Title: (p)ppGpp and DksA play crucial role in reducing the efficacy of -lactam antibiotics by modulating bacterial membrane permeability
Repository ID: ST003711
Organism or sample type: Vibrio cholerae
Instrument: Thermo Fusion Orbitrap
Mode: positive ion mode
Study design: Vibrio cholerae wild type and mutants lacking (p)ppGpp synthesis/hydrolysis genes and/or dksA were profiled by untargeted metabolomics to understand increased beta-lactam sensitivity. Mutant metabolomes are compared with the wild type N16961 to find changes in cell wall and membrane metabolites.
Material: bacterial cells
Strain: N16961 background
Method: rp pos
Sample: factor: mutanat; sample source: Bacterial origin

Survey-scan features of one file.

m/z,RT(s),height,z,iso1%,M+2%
143.9591,175,8.3e3,-,-,-
406.1458,175,8.0e3,-,-,-
126.0551,175,7.5e3,-,-,-
237.1844,175,5.5e3,-,-,-
267.2319,175,4.9e3,-,-,-
271.0583,175,4.7e3,-,-,-
107.9505,175,4.6e3,-,-,-
269.0625,176,3.6e4,-,-,-
252.0359,176,1.1e4,-,-,-
247.1289,176,9.7e3,-,-,-
129.0546,176,6.8e3,-,-,-
384.1879,176,5.4e3,-,-,-
265.2164,176,3.7e3,-,-,-
164.9481,178,1.4e4,-,-,-
233.1497,178,1.3e4,-,-,-
71.0493,178,9.9e3,-,-,-
125.1326,178,9.2e3,-,-,-
260.1606,178,8.1e3,-,-,-
115.0387,178,7.1e3,-,-,-
91.0544,178,4.5e3,-,-,-
317.1821,178,3.9e3,-,-,-
152.0165,178,3.9e3,-,-,-
281.0745,180,1.8e4,-,-,-
284.2666,180,8.6e3,-,-,-
112.0839,180,4.1e3,-,-,-
104.0707,180,3.8e3,-,-,-
331.1977,180,3.4e3,-,-,-
215.2006,182,7.3e3,-,-,-
173.0806,182,4.0e3,-,-,-
225.1486,182,3.9e3,-,-,-
130.9652,183,2.3e4,-,-,-
406.3528,183,2.1e4,-,-,-
154.0839,183,1.8e4,-,-,-
392.3372,183,1.3e4,-,-,-
418.3163,183,9.1e3,-,-,-
207.1592,183,5.2e3,-,-,-
235.1905,183,4.9e3,-,-,-
270.2510,183,3.8e3,-,-,-
93.0128,185,4.8e3,-,-,-
138.0550,185,3.8e3,-,-,-
